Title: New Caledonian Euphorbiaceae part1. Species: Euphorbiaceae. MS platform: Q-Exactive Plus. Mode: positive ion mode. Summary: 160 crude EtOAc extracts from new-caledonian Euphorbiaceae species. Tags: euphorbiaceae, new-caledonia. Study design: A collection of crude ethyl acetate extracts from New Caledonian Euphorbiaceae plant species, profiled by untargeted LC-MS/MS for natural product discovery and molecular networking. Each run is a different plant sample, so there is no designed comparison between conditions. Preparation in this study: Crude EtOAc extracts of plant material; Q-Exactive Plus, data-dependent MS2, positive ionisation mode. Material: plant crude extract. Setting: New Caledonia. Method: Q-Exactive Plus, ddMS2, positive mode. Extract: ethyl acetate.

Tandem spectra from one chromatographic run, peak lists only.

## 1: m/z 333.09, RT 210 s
strong (>30%): 282.0476 299.0501 316.0534 317.0596 318.0629 333.0867
medium (5-30%): 274.0426 298.0438 300.0530 302.0375

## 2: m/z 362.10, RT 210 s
strong (>30%): 331.0447 332.0480 346.0679
medium (5-30%): 328.0570 345.0600 347.0714 362.0948
weak (<5%): 303.0495 333.0498

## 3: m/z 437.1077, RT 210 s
strong (>30%): 233.0808
medium (5-30%): 135.0441 234.0842 261.0756
weak (<5%): 317.0658

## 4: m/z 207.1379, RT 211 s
strong (>30%): 109.0649 111.0806 147.1167 149.0960 151.0753 165.1273 189.1272 207.1377
medium (5-30%): 97.0651 184.9691

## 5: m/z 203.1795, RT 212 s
strong (>30%): 95.0858 109.1013 133.1012 147.1167 203.1792
medium (5-30%): 81.0704 84.9600 107.0858 119.0855 161.1321

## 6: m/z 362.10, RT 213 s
strong (>30%): 303.0498 328.0576 329.0616 331.0446 345.0603 346.0667 347.0710 362.0949
medium (5-30%): 297.0392 332.0480

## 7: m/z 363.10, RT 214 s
strong (>30%): 304.0531 329.0609 332.0479 346.0639 347.0700 363.0971
medium (5-30%): 298.0425 330.0643 333.0500 348.0735

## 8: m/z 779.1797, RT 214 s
strong (>30%): 401.0845
medium (5-30%): 373.0883 386.0605 402.0888

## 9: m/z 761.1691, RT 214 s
strong (>30%): 184.0734 401.0839
medium (5-30%): 373.0900 386.0618 402.0870
weak (<5%): 367.0398

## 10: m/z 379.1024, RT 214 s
strong (>30%): 181.0495 231.0651 244.0364 259.0600 263.0912 277.0703 287.0546 304.0576 319.0811 337.0917

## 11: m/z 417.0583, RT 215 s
strong (>30%): 356.0885 371.0764 384.0831 387.0710
medium (5-30%): 63.9969 341.0658 359.0752 369.0601 401.0862 402.0934

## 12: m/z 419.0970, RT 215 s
strong (>30%): 389.0499 404.0732 419.0968
medium (5-30%): 343.0444 358.0684 361.0545 373.0551 390.0537 403.0648 405.0767
